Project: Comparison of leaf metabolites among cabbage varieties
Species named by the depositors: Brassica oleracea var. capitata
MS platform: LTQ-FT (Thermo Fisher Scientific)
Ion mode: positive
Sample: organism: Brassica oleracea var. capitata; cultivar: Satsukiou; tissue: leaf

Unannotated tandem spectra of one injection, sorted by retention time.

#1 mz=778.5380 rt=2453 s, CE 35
strong (>30%): 500.337 518.239 680.351
medium (5-30%): 385.311 387.165 479.955 498.279 498.939 594.957 746.416

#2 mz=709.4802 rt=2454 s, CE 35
strong (>30%): 597.587
medium (5-30%): 596.669

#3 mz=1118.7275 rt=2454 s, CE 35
strong (>30%): 524.448 776.395 794.734 875.883 955.209 1100.785
medium (5-30%): 583.478 753.882 833.628 972.540

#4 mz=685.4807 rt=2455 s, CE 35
strong (>30%): 317.078 573.408
medium (5-30%): 331.178 353.172 423.231 503.052 513.284 555.722 572.043 587.213

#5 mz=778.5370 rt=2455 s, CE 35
strong (>30%): 500.481 518.271 646.568 648.023
medium (5-30%): 491.339 537.316 595.117 650.744 666.390 680.644

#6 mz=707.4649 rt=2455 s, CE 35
strong (>30%): 595.412
medium (5-30%): 613.424
weak (<5%): 609.354

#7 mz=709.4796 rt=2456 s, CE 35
strong (>30%): 597.555
medium (5-30%): 596.397

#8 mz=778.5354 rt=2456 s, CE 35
strong (>30%): 462.362 500.465 517.960 518.571 639.564 756.150
medium (5-30%): 665.567 680.216 698.567 717.217

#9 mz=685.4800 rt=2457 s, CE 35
strong (>30%): 317.194 359.219 573.510 587.476
medium (5-30%): 299.203 356.159 473.406 475.296 536.895 571.776

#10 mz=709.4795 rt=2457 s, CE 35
strong (>30%): 597.567
medium (5-30%): 596.626

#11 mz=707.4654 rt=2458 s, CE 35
strong (>30%): 595.434
medium (5-30%): 613.546 689.268
weak (<5%): 469.300 675.583

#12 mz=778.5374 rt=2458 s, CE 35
strong (>30%): 500.354 518.455 666.662
medium (5-30%): 357.443 386.050 504.843 554.394 595.500 649.859 760.492

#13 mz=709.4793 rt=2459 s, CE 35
strong (>30%): 597.452
medium (5-30%): 596.401

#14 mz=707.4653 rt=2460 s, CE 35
strong (>30%): 595.437
medium (5-30%): 613.440

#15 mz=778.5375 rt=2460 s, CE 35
strong (>30%): 500.393
medium (5-30%): 283.276 458.554 499.510 518.441 615.951 665.741 666.579 688.721 760.077

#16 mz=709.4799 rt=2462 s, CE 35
strong (>30%): 596.519 597.491
medium (5-30%): 611.473

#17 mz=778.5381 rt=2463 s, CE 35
strong (>30%): 500.317 518.360 595.519
medium (5-30%): 616.310 647.159 656.323 666.201 734.343 742.554 753.227

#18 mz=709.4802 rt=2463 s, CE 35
strong (>30%): 596.703 597.544
medium (5-30%): 595.820
weak (<5%): 614.864

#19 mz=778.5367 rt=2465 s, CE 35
strong (>30%): 500.384 518.371 595.481
medium (5-30%): 566.350 590.762 616.505 665.448 704.025 707.323 760.561

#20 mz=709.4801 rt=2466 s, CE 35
strong (>30%): 596.938 597.646

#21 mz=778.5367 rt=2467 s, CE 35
strong (>30%): 500.305 518.298 615.483 680.669
medium (5-30%): 351.190 453.232 541.031 616.567 666.337 722.253

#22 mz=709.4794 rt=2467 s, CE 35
strong (>30%): 597.508
medium (5-30%): 596.704
weak (<5%): 579.408 595.912 611.632

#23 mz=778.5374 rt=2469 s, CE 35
strong (>30%): 500.329 518.346 520.813 595.731 615.422 689.816 760.283
medium (5-30%): 356.294 418.190 596.493

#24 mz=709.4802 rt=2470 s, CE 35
strong (>30%): 596.745 597.527
weak (<5%): 595.904

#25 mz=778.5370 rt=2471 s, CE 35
strong (>30%): 500.260 518.149 759.796
medium (5-30%): 247.289 614.165 679.573 680.504 736.812 741.663 746.140

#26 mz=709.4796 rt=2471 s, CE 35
strong (>30%): 597.642
medium (5-30%): 596.737

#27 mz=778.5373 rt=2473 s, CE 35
strong (>30%): 500.353 518.084
medium (5-30%): 502.486 615.479 648.349 665.318 666.618 689.923 728.359 759.471

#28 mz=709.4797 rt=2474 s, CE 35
strong (>30%): 597.529
medium (5-30%): 596.613
weak (<5%): 611.486 691.179

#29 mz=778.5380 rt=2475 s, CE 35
strong (>30%): 500.429 518.246 665.668 666.481
medium (5-30%): 340.238 522.344 527.336 545.235 734.081 746.469

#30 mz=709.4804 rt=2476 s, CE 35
strong (>30%): 597.583
medium (5-30%): 596.556

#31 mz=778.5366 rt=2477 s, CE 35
strong (>30%): 441.325 500.559 518.453 595.540 665.297 666.680 680.520 725.574 758.954 759.626

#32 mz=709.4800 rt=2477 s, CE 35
strong (>30%): 597.430

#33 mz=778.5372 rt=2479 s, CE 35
strong (>30%): 500.368 760.045
medium (5-30%): 505.225 518.450 559.052 595.465 616.398 679.714 680.987 720.281

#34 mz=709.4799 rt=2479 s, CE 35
strong (>30%): 597.471
medium (5-30%): 596.536

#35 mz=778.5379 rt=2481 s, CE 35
strong (>30%): 500.367
medium (5-30%): 345.688 518.347 520.391 525.056 615.984 647.464 666.477 742.713 760.573

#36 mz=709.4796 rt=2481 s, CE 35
strong (>30%): 596.743 597.541
medium (5-30%): 453.135
weak (<5%): 611.615 691.139

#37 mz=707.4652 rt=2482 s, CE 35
strong (>30%): 595.532
medium (5-30%): 609.352 613.604 689.208

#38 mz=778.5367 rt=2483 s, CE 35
strong (>30%): 500.429 518.144 666.539
medium (5-30%): 272.782 293.124 357.227 575.314 624.591 700.665 712.626

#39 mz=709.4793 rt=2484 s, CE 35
strong (>30%): 597.595
medium (5-30%): 596.506

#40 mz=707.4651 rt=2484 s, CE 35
strong (>30%): 595.435
weak (<5%): 577.476 613.497

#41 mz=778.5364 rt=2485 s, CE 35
strong (>30%): 500.361 518.367
medium (5-30%): 293.288 580.625 595.663 615.410 619.702 647.798 759.279 760.235

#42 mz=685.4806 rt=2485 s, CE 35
strong (>30%): 403.096 517.374 573.853 587.440 649.514 667.498
medium (5-30%): 307.281 317.223 473.466 643.472

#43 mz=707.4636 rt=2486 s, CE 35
strong (>30%): 595.611
medium (5-30%): 595.004 613.466 689.253

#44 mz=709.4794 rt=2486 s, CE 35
strong (>30%): 597.464

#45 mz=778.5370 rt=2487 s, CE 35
strong (>30%): 500.331 518.279 553.785 595.666
medium (5-30%): 549.863 566.329 665.450 666.684 741.817 760.282

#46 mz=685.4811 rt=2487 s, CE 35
strong (>30%): 293.271 317.394 341.419 459.530 484.973 544.474 573.257 587.443 654.525 667.620

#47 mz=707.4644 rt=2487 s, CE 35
strong (>30%): 595.529
weak (<5%): 521.522 613.603

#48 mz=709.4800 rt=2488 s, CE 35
strong (>30%): 597.602
medium (5-30%): 596.632

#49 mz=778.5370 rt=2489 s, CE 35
strong (>30%): 500.472 518.176 680.604
medium (5-30%): 463.170 501.390 666.235 701.033 720.587 760.195 761.758

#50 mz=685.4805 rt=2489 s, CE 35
strong (>30%): 573.444 587.533
medium (5-30%): 255.185 422.377 487.084 605.134 611.190 658.104 666.424 667.625

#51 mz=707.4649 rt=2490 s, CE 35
strong (>30%): 595.463
weak (<5%): 613.620

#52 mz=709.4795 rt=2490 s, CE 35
strong (>30%): 597.486
medium (5-30%): 596.612
weak (<5%): 614.615

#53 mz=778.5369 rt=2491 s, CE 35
strong (>30%): 500.418 518.529
medium (5-30%): 313.092 329.072 517.928 595.660 657.450 661.379 679.846 760.604

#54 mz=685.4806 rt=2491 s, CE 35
strong (>30%): 405.183 573.380 587.397
medium (5-30%): 299.148 317.369 324.820 364.888 473.226 551.005 605.395

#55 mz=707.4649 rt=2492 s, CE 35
strong (>30%): 595.457
medium (5-30%): 521.474 613.660
weak (<5%): 689.477

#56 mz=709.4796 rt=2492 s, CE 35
strong (>30%): 597.594
medium (5-30%): 596.587 691.290

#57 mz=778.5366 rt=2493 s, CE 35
strong (>30%): 500.491
medium (5-30%): 430.072 518.259 553.353 587.258 665.215 666.425 714.368 729.137 760.101

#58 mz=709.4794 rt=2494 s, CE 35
strong (>30%): 597.589
medium (5-30%): 596.812
weak (<5%): 691.265

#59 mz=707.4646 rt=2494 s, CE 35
strong (>30%): 595.543
medium (5-30%): 613.520

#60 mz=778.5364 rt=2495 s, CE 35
strong (>30%): 500.246 518.217 760.503
medium (5-30%): 282.100 484.427 595.377 602.227 606.178 637.531 643.096
